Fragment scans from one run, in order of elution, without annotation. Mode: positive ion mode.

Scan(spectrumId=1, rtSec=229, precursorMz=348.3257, msms=[(86.0966, 6), (98.9840, 9), (112.0775, 6), (113.0623, 5), (174.9901, 6), (176.9920, 5), (252.9843, 3), (253.0009, 4), (254.9920, 7), (288.0394, 3), (313.3043, 3), (331.0027, 32), (331.2805, 3), (348.3255, 100)])

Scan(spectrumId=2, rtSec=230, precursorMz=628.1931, msms=[(73.0485, 3), (207.0332, 9), (223.0635, 25), (266.9972, 23), (281.0488, 26), (297.0818, 8), (341.0150, 24), (355.0702, 87), (371.1007, 100), (389.1147, 5), (429.0880, 20), (445.1171, 27), (611.1669, 11), (628.1920, 79)])

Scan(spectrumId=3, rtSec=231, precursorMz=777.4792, msms=[(133.0842, 6), (179.1060, 16), (184.0738, 5), (219.1762, 100), (524.2767, 59), (592.2540, 12), (592.5055, 17), (648.3234, 89), (673.1442, 13), (704.3825, 23), (715.1591, 5), (733.3546, 19), (759.4986, 19), (759.5772, 14)])

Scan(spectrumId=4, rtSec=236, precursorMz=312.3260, msms=[(81.0714, 4), (88.1145, 6), (109.0666, 6), (137.0604, 4), (149.0954, 3), (165.0925, 5), (167.1420, 3), (183.1010, 9), (221.1229, 4), (277.1487, 5), (277.2159, 21), (295.1862, 6), (295.2257, 65), (312.3250, 100)])

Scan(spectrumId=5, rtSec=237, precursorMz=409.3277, msms=[(71.0875, 4), (72.0943, 2), (113.1362, 3), (121.0294, 5), (149.0239, 98), (150.0275, 49), (167.0367, 14), (168.0388, 10), (262.1493, 3), (279.1620, 6), (348.9652, 4), (374.0988, 2), (392.2856, 100), (409.3285, 44)])

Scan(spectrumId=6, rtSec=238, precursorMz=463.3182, msms=[(73.0788, 1), (147.0693, 3), (157.0979, 1), (281.0464, 3), (342.0302, 4), (372.1359, 3), (385.3403, 2), (403.3524, 2), (430.0921, 5), (446.1223, 1), (463.3156, 100)])

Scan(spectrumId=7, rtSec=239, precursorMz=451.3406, msms=[(59.0648, 100)])

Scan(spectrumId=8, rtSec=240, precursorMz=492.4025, msms=[(100.1118, 5), (102.1286, 100), (149.0209, 7), (251.0451, 6), (307.1084, 27), (363.1707, 54), (411.0963, 11), (419.2338, 25), (419.2496, 7), (432.0607, 5), (457.1710, 10), (475.3016, 34), (475.3163, 11), (492.3978, 24)])

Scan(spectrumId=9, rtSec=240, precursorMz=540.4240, msms=[(88.1219, 16), (105.0387, 18), (167.0669, 11), (207.0346, 38), (223.0621, 100), (309.2806, 61), (431.0623, 54), (523.1170, 100), (523.4059, 60)])

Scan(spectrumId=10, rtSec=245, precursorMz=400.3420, msms=[(74.0976, 2), (88.1141, 100), (98.9811, 4), (133.0915, 3), (199.0683, 5), (300.1659, 3), (339.9668, 10), (341.1013, 4), (355.2308, 6), (355.2760, 6), (383.3509, 11)])

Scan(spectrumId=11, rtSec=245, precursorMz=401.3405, msms=[(59.0615, 5), (88.1131, 20), (89.1177, 9), (121.1038, 7), (187.1426, 9), (221.0420, 9), (250.1137, 7), (341.0595, 6), (341.0963, 100), (342.1695, 3), (383.3201, 12), (383.3491, 9), (384.3474, 10), (401.3369, 40)])

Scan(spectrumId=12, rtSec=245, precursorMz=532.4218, msms=[(119.0884, 6), (133.0654, 10), (185.1156, 8), (245.1421, 9), (259.1613, 16), (263.1359, 7), (313.2699, 25), (313.2822, 42), (351.2677, 14), (352.2581, 26), (473.2615, 13), (497.3868, 100), (515.3890, 20), (532.4187, 98)])

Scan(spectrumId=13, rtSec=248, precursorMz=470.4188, msms=[(99.0874, 8), (100.1112, 16), (173.1180, 45), (263.2394, 13), (283.2330, 13), (337.2770, 64), (351.2528, 22), (410.2897, 13), (410.3050, 9), (421.3672, 15), (435.3488, 100), (453.3547, 14), (455.2692, 9), (470.4195, 22)])

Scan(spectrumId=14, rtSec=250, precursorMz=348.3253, msms=[(98.9856, 35), (113.0611, 34), (174.9866, 6), (176.9902, 18), (184.0007, 5), (253.0000, 18), (254.9928, 10), (265.1635, 6), (313.2382, 7), (313.2780, 11), (331.0013, 48), (331.0255, 5), (331.2086, 5), (348.3249, 100)])

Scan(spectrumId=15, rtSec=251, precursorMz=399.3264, msms=[(59.0619, 8), (125.0027, 8), (133.1026, 8), (199.0725, 38), (237.1203, 8), (243.0975, 8), (278.9451, 8), (299.1573, 100), (338.9691, 24), (355.0242, 7), (371.3255, 8), (381.3265, 8), (382.3393, 17), (382.3779, 10)])

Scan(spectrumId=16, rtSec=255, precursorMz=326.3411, msms=[(59.0543, 3), (67.0590, 3), (88.1174, 11), (127.0851, 4), (171.1162, 6), (175.1381, 12), (199.1417, 3), (224.1386, 5), (284.2697, 4), (284.2924, 9), (291.1885, 8), (309.2287, 26), (309.2415, 10), (326.3443, 100)])

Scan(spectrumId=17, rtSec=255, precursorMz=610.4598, msms=[(281.0568, 10), (283.1975, 6), (295.2043, 8), (335.2327, 5), (347.2356, 7), (355.0663, 33), (362.2039, 7), (427.2985, 13), (563.2537, 6), (565.4047, 100), (575.4278, 6), (593.2784, 84), (593.3157, 7), (610.4658, 78)])

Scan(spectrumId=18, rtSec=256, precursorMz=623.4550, msms=[(59.0626, 7), (59.0679, 5), (95.0857, 1), (133.0867, 2), (233.0827, 10), (245.1301, 2), (399.1513, 1), (561.2659, 5), (563.3839, 9), (563.4028, 2), (605.4891, 3), (606.2587, 2), (606.3177, 8), (623.4536, 100)])

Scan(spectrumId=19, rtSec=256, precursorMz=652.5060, msms=[(88.1131, 21), (105.0678, 2), (439.3499, 4), (495.1622, 17), (548.3522, 22), (576.4473, 8), (607.2752, 4), (607.2956, 40), (635.4462, 13), (652.5032, 100)])

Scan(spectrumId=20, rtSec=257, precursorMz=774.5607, msms=[(184.0726, 17), (185.0792, 1), (756.5529, 47), (774.5563, 100)])

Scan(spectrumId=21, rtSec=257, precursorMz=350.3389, msms=[(86.0941, 1), (98.9773, 9), (112.0838, 3), (113.0553, 6), (184.1869, 3), (199.1755, 3), (207.0765, 6), (222.0926, 6), (267.1441, 2), (267.1856, 2), (267.2179, 5), (297.9225, 7), (333.0021, 17), (350.3376, 100)])

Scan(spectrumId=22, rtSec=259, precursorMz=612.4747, msms=[(159.0819, 16), (215.1409, 7), (231.0772, 4), (309.1874, 5), (357.0650, 5), (477.3588, 4), (487.0635, 6), (539.2531, 4), (549.4061, 9), (549.4186, 7), (567.4142, 19), (577.4404, 7), (595.3152, 100), (612.4745, 26)])

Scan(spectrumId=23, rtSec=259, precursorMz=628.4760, msms=[(119.0849, 7), (281.0497, 8), (355.0671, 9), (355.2057, 41), (371.1054, 7), (439.3470, 5), (453.3433, 4), (453.3687, 8), (467.3913, 6), (587.3815, 17), (611.4229, 9), (611.4415, 9), (619.8608, 18), (628.4736, 100)])

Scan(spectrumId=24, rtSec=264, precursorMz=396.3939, msms=[(59.0630, 100), (338.3491, 2), (379.2208, 4), (379.3554, 4), (396.3916, 89)])

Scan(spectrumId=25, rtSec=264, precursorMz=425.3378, msms=[(88.0777, 2), (88.1125, 53), (165.0927, 2), (165.1009, 3), (172.9855, 3), (207.1049, 4), (215.0240, 8), (239.1432, 1), (313.1815, 1), (365.0243, 5), (406.9944, 3), (408.3292, 3), (408.3475, 21), (425.3355, 100)])

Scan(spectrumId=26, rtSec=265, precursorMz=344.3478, msms=[(98.9850, 12), (152.0625, 4), (153.0715, 5), (174.9922, 10), (215.0227, 3), (228.0861, 3), (233.0337, 4), (251.0029, 8), (251.0438, 5), (327.0092, 17), (327.0763, 100), (327.1967, 9), (344.3515, 37)])

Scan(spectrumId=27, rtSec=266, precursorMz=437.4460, msms=[(100.1131, 35), (149.0261, 47), (150.0247, 37), (167.0347, 9), (280.1646, 14), (336.1773, 7), (350.3453, 9), (365.2305, 12), (376.2850, 10), (381.2624, 22), (391.2840, 12), (392.2891, 100), (420.3107, 23), (437.4470, 42)])

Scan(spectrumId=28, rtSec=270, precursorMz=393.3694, msms=[(71.0887, 4), (109.1030, 13), (114.1353, 4), (122.0382, 6), (149.0213, 92), (150.0264, 100), (150.9903, 4), (151.0268, 63), (151.0384, 11), (167.0341, 11), (168.0352, 18), (357.3089, 3), (376.3405, 10), (393.3651, 43)])

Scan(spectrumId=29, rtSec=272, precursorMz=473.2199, msms=[(147.0197, 12), (147.1142, 3), (165.0280, 5), (210.9902, 3), (229.0001, 5), (305.0340, 5), (305.1300, 3), (361.0948, 12), (361.1941, 7), (417.1582, 100), (417.2500, 5), (473.2205, 60)])

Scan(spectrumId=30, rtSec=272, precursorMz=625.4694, msms=[(59.0657, 18), (155.1030, 3), (565.2350, 7), (625.4745, 100)])

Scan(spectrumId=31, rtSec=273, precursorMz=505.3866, msms=[(57.0784, 4), (137.0610, 10), (151.0762, 2), (177.0860, 7), (207.1374, 13), (235.1712, 11), (277.2097, 3), (347.2653, 23), (361.3060, 3), (385.3500, 17), (417.3702, 22), (445.3486, 7), (445.3708, 34), (505.3888, 100)])

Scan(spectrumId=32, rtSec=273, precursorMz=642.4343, msms=[(224.0560, 4), (369.2252, 6), (385.3002, 4), (453.3567, 3), (455.1377, 4), (456.1267, 6), (467.3738, 7), (487.3310, 7), (512.1906, 9), (513.1931, 12), (568.2473, 5), (569.2568, 12), (625.3200, 100), (625.4072, 7)])

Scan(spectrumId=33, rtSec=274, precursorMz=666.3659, msms=[(335.1760, 2), (433.1545, 3), (453.1182, 3), (509.1829, 12), (565.2453, 9), (621.3084, 97), (666.3661, 100)])

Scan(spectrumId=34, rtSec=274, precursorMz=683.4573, msms=[(223.0489, 3), (280.1176, 3), (336.1801, 3), (337.1784, 2), (454.1267, 4), (455.1280, 4), (509.1809, 3), (510.1888, 13), (511.1911, 18), (566.2531, 8), (567.2511, 17), (621.3083, 4), (622.3128, 17), (623.3152, 100)])

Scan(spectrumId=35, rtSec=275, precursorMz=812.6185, msms=[(192.1376, 10), (397.2225, 9), (483.3684, 12), (521.3466, 24), (589.4673, 9), (589.5007, 7), (621.3067, 12), (643.2938, 6), (653.4591, 11), (661.5010, 14), (759.5786, 14), (777.5771, 26), (795.5687, 7), (812.6097, 100)])

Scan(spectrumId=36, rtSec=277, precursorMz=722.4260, msms=[(102.1292, 20), (433.1519, 2), (509.1812, 6), (565.2463, 5), (621.3072, 87), (722.4230, 100)])

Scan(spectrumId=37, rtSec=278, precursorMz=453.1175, msms=[(128.0571, 13), (129.0116, 3), (141.0685, 8), (159.0927, 3), (195.0555, 4), (205.0389, 52), (223.0558, 100), (241.0645, 17), (397.0624, 90)])

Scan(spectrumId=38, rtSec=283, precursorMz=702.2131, msms=[(184.0737, 6), (223.0640, 12), (266.9983, 12), (281.0509, 18), (297.0822, 8), (341.0179, 27), (355.0704, 57), (371.1025, 50), (429.0890, 40), (445.1199, 38), (643.2955, 6), (644.2949, 9), (667.1754, 12), (702.2124, 100)])

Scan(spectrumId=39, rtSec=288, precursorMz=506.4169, msms=[(88.1134, 51), (137.0593, 12), (236.1746, 12), (278.2174, 14), (316.2633, 13), (385.3477, 21), (386.3336, 14), (386.3504, 15), (390.3016, 13), (400.3708, 16), (404.3564, 19), (418.3741, 100), (446.3736, 90), (488.3835, 13)])

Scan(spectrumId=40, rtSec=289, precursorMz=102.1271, msms=[(58.0686, 9), (60.0484, 73), (60.0852, 18), (74.0987, 8), (102.1300, 100)])

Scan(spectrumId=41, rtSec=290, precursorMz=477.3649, msms=[(59.0649, 17), (128.9536, 1), (151.0729, 2), (311.2079, 5), (312.9133, 2), (427.3613, 4), (432.3497, 4), (436.3161, 6), (445.3774, 12), (460.2648, 4), (477.3622, 100)])

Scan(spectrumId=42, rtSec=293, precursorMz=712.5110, msms=[(59.0639, 5), (88.1122, 13), (89.1138, 2), (293.2148, 4), (309.2815, 2), (373.2007, 1), (439.2755, 5), (553.3369, 5), (561.9022, 5), (595.4819, 2), (617.4767, 4), (695.4656, 5), (712.5085, 100)])

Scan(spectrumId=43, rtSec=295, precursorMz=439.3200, msms=[(93.0743, 8), (165.0948, 7), (173.0925, 7), (256.9638, 7), (289.1847, 16), (334.9699, 10), (379.1401, 7), (379.1525, 8), (380.2030, 8), (381.2950, 11), (394.2951, 8), (395.0508, 11), (422.3126, 12), (439.3205, 100)])

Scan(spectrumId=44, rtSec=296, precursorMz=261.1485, msms=[(98.9772, 100), (99.9816, 74), (139.9977, 71), (141.0091, 24), (141.0364, 24), (158.9946, 8), (159.0325, 51), (160.0032, 38), (160.0383, 17), (261.1477, 54)])

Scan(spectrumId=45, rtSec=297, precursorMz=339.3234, msms=[(59.0633, 13), (59.0689, 3), (84.0815, 13), (114.9619, 8), (114.9717, 23), (158.9988, 36), (159.0374, 27), (219.0190, 5), (237.1615, 17), (252.1708, 23), (297.1826, 12), (339.3220, 100)])

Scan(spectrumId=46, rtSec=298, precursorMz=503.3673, msms=[(503.1054, 20), (503.2479, 11), (503.2843, 7), (503.3725, 100), (503.4076, 5)])

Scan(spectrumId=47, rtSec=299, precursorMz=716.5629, msms=[(184.0720, 9), (353.2642, 6), (383.2402, 100), (467.3726, 70), (495.3997, 11), (601.5276, 14), (609.2599, 4), (621.4546, 7), (681.5154, 14), (681.5416, 5), (698.5076, 8), (698.5524, 5), (699.4264, 24), (707.8906, 5)])

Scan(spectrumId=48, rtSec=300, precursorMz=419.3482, msms=[(57.0717, 2), (57.0766, 2), (71.0898, 3), (85.1019, 4), (121.0283, 4), (125.0616, 2), (149.0239, 82), (149.0603, 4), (153.0556, 42), (159.1110, 2), (275.1609, 17), (293.1766, 3), (419.3542, 100)])

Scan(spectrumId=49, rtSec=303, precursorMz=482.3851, msms=[(59.0647, 8), (165.0893, 8), (203.1084, 6), (205.1250, 4), (220.1435, 2), (283.1789, 2), (424.3340, 100), (441.3016, 13), (447.3729, 3), (465.3946, 3), (482.3826, 38)])

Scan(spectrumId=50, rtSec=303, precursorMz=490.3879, msms=[(83.0891, 3), (100.1121, 51), (205.1232, 8), (432.2858, 6), (490.3894, 100)])

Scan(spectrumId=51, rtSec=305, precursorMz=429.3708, msms=[(84.0789, 4), (89.1152, 11), (165.0913, 39), (369.0728, 30), (429.3675, 100)])

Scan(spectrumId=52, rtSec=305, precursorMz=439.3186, msms=[(95.0844, 4), (121.1000, 3), (137.1372, 11), (149.1302, 4), (221.1273, 8), (243.1704, 6), (273.2633, 6), (289.1747, 3), (289.1850, 9), (379.2952, 15), (394.3063, 20), (411.3311, 18), (421.3162, 15), (439.3188, 100)])

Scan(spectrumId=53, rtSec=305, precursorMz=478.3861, msms=[(59.0628, 4), (88.0744, 6), (88.1137, 100), (275.1635, 13), (419.3409, 3), (433.3302, 7), (478.3832, 95)])

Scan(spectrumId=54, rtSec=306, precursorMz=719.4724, msms=[(184.0773, 5), (219.1743, 86), (496.2595, 11), (702.4211, 14), (702.4310, 27), (719.4685, 100)])

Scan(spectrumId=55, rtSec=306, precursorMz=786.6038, msms=[(171.1041, 4), (227.1270, 3), (381.2153, 6), (461.3279, 4), (479.3383, 14), (483.3651, 12), (547.4807, 5), (597.4825, 2), (601.5062, 2), (623.4496, 8), (637.4760, 5), (717.5500, 6), (717.5704, 6), (786.5976, 100)])

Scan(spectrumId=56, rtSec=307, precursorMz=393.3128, msms=[(128.9553, 2), (149.0235, 14), (150.0270, 18), (151.0265, 10), (167.0374, 3), (253.1512, 4), (268.1780, 10), (268.1957, 3), (332.9814, 4), (375.3546, 2), (393.3119, 100)])

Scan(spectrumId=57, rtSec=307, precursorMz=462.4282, msms=[(165.0906, 10), (341.0198, 66), (403.3713, 28), (420.3439, 10), (427.2530, 15), (427.2931, 30), (427.3543, 12), (427.4064, 24), (429.0925, 65), (444.3820, 37), (445.1159, 100), (445.3153, 11), (445.3727, 27), (445.3972, 19)])

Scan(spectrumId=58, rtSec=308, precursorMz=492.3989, msms=[(59.0708, 5), (102.1272, 26), (159.1004, 9), (251.0489, 24), (307.1133, 16), (363.1736, 49), (411.0916, 7), (419.2228, 12), (419.2369, 16), (447.3429, 7), (447.3907, 4), (475.1633, 4), (475.2969, 80), (492.4011, 100)])

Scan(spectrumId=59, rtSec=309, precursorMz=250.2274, msms=[(79.0569, 1), (83.0606, 4), (83.0664, 3), (106.0685, 7), (124.0886, 53), (159.0643, 8), (166.1316, 50), (208.1767, 70), (209.0754, 9), (250.2263, 100)])

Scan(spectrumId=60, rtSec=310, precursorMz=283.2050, msms=[(102.9708, 21), (114.9594, 100), (133.0630, 35), (135.1137, 25), (147.1218, 17), (162.9904, 18), (171.0242, 39), (203.1397, 22), (223.1074, 35), (227.0861, 45), (241.1452, 12), (265.1439, 13), (265.2170, 19), (283.2049, 75)])

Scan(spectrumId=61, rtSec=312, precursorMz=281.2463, msms=[(67.0571, 23), (98.9767, 7), (98.9837, 14), (100.9802, 28), (150.0266, 26), (155.0370, 18), (161.0115, 27), (202.0455, 30), (221.1028, 42), (248.9793, 100), (264.0972, 23), (265.0155, 57)])

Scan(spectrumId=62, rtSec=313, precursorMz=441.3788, msms=[(59.0661, 100), (142.0855, 14), (222.1197, 69), (383.3058, 90)])

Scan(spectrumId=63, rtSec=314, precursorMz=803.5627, msms=[(184.0707, 5), (219.1702, 4), (350.1701, 5), (413.2648, 7), (568.3369, 6), (618.5093, 6), (757.5633, 4), (785.5084, 2), (785.5448, 1), (785.5757, 2), (785.6053, 3), (786.5001, 6), (786.5240, 2), (803.5652, 100)])

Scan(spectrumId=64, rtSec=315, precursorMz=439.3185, msms=[(95.0830, 3), (121.1036, 4), (147.1152, 4), (149.1318, 7), (159.1145, 5), (165.0832, 4), (203.1753, 2), (221.1091, 6), (229.1596, 3), (301.2216, 4), (411.3101, 5), (411.3305, 15), (422.3475, 3), (439.3228, 100)])

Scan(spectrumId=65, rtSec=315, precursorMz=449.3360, msms=[(59.0630, 30), (177.0861, 2), (449.3361, 100)])

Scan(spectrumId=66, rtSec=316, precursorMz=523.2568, msms=[(131.0888, 9), (141.0739, 8), (159.0700, 15), (159.0825, 17), (431.3535, 21), (432.3653, 28), (523.2576, 100)])

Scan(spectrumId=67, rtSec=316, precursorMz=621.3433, msms=[(215.1395, 10), (223.0511, 25), (225.0641, 14), (271.2050, 25), (279.1142, 40), (397.0563, 15), (415.1815, 17), (433.1546, 19), (453.1169, 31), (509.1769, 100), (509.2156, 12), (533.3791, 44), (565.2488, 84), (603.4335, 21)])

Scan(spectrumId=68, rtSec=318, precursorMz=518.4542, msms=[(88.1134, 26), (419.3480, 2), (431.3519, 18), (518.4545, 100)])

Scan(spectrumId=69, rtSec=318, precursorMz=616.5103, msms=[(133.0982, 7), (235.1995, 8), (281.0168, 6), (285.2488, 11), (309.2409, 30), (313.2729, 69), (331.2734, 11), (453.3478, 7), (467.3707, 48), (481.3916, 48), (547.4690, 58), (565.4733, 27), (599.4564, 18), (616.5063, 100)])

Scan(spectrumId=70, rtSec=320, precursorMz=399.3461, msms=[(57.0741, 13), (59.0680, 24), (199.0667, 63), (256.9689, 36), (299.1656, 91), (382.2126, 22), (399.3477, 100)])

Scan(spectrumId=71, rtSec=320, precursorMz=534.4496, msms=[(88.1118, 100), (397.0463, 70), (411.0911, 7), (499.2339, 21), (517.3337, 32), (534.4543, 24)])

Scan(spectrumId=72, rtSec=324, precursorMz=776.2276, msms=[(207.0310, 3), (223.0640, 7), (266.9980, 5), (281.0508, 19), (297.0850, 6), (341.0181, 12), (355.0693, 39), (371.0996, 36), (429.0887, 19), (445.1193, 22), (503.1084, 15), (519.1360, 7), (741.1875, 13), (776.2303, 100)])

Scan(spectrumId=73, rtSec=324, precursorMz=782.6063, msms=[(184.0702, 41), (207.9972, 57), (309.2883, 14), (453.3533, 32), (491.3340, 26), (575.4982, 33), (575.5228, 13), (597.4882, 47), (694.4342, 14), (695.4500, 26), (747.5729, 47), (764.4983, 12), (765.6058, 15), (782.5975, 100)])

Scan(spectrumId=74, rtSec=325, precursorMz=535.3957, msms=[(88.1090, 2), (88.1193, 2), (89.1087, 2), (155.0709, 1), (161.1275, 1), (171.1372, 3), (183.1408, 2), (207.1390, 31), (217.1196, 3), (235.1322, 20), (253.1476, 12), (393.3079, 2), (440.1310, 9), (535.4033, 100)])

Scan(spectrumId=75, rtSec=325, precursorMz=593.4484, msms=[(59.0684, 2), (575.4297, 17), (593.4445, 100)])

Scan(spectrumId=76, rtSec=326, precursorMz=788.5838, msms=[(81.0697, 2), (168.1235, 3), (184.0740, 8), (313.2568, 3), (313.2724, 9), (405.3152, 8), (599.4976, 95), (603.5262, 32), (603.5461, 15), (730.5457, 100), (771.5178, 6)])

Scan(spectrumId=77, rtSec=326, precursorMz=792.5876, msms=[(184.0709, 18), (293.2105, 10), (467.3608, 89), (519.3264, 100), (603.4651, 84), (607.4810, 7), (757.5716, 33), (774.5635, 58), (775.5302, 33), (775.5831, 67)])

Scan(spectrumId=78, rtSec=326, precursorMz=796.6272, msms=[(261.2180, 6), (483.3662, 13), (505.3526, 22), (509.3804, 7), (523.3427, 5), (523.3683, 7), (573.4844, 6), (743.5736, 20), (761.5870, 53), (761.6207, 8), (778.6029, 6), (779.5746, 16), (779.6039, 6), (796.6178, 100)])

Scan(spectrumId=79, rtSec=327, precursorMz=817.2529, msms=[(59.0650, 8), (219.1746, 8), (309.2740, 13), (576.5069, 9), (688.4001, 19), (716.5198, 15), (730.5329, 7), (744.4820, 20), (799.5817, 15), (800.4979, 46), (814.6501, 16), (817.2607, 100)])

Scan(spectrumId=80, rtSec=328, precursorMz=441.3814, msms=[(59.0651, 34), (383.3183, 49), (399.3306, 20), (423.3565, 3), (441.3817, 100)])

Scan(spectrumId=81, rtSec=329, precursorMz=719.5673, msms=[(124.9975, 2), (133.0840, 1), (184.0733, 32), (185.0749, 1), (309.2787, 16), (310.2828, 8), (311.2757, 1), (415.2513, 2), (604.5246, 2), (713.8145, 4), (719.5626, 100)])

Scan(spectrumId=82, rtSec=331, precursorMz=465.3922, msms=[(59.0651, 3), (74.0972, 2), (75.1004, 2), (137.1323, 5), (149.0199, 3), (150.0218, 1), (195.1468, 3), (406.3827, 9), (430.3640, 18), (430.3806, 18), (448.3851, 48), (465.3933, 100)])

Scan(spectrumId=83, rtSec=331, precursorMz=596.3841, msms=[(327.0852, 3), (383.1358, 19), (439.2024, 34), (495.2420, 2), (495.2667, 38), (551.3230, 67), (596.3790, 100)])

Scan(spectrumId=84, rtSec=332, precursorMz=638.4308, msms=[(88.1136, 12), (223.0513, 2), (271.2035, 3), (279.1125, 6), (335.1763, 6), (453.1237, 5), (509.1801, 20), (565.2493, 13), (621.3049, 100), (638.4279, 58)])

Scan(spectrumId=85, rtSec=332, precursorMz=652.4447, msms=[(102.1262, 7), (102.1362, 8), (133.0844, 4), (284.2770, 17), (309.2812, 4), (337.2857, 4), (439.1962, 5), (617.5055, 45), (652.4457, 100)])

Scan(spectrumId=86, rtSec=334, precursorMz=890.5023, msms=[(327.2891, 6), (610.3267, 7), (613.5165, 100), (830.4777, 2), (873.5460, 17)])

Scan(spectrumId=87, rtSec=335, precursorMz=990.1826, msms=[(89.0600, 1), (283.2635, 11), (284.2628, 2), (309.2790, 9), (310.2844, 2), (564.3533, 2), (743.5025, 2), (981.2023, 3), (981.6422, 2), (981.6785, 4), (990.1835, 100)])

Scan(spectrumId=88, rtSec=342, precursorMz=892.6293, msms=[(133.0918, 1), (177.1101, 2), (309.2781, 21), (613.5096, 2), (614.5223, 2), (615.5097, 4), (615.5316, 6), (740.5582, 2), (807.5123, 1), (857.6237, 2), (874.4960, 1), (875.5533, 1), (884.1158, 11), (892.6250, 100)])

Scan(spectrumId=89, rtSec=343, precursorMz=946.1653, msms=[(133.0851, 2), (283.2641, 9), (284.2669, 2), (309.2794, 13), (353.3143, 2), (371.2337, 4), (419.2347, 1), (469.3672, 1), (722.5535, 3), (857.5521, 2), (911.6234, 2), (937.1249, 2), (937.6522, 15), (946.1539, 100)])

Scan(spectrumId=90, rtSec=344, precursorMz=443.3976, msms=[(59.0633, 64), (97.0664, 2), (109.0639, 5), (163.1039, 4), (187.1544, 2), (241.1917, 3), (328.2948, 2), (383.3258, 3), (385.3474, 100), (401.3366, 7), (415.3700, 6), (425.3411, 7), (443.3977, 91)])

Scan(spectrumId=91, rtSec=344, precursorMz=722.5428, msms=[(102.1307, 4), (184.0691, 2), (277.2163, 1), (311.2548, 6), (385.3401, 4), (452.2785, 8), (452.2969, 4), (462.7856, 2), (502.5144, 3), (520.5101, 9), (621.3086, 6), (693.0061, 15), (705.4432, 1), (722.5507, 100)])

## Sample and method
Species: Homo sapiens
Method: positive ion mode
Time: 7 days
Dose: 1 uM
Material: white adipose tissue
Project: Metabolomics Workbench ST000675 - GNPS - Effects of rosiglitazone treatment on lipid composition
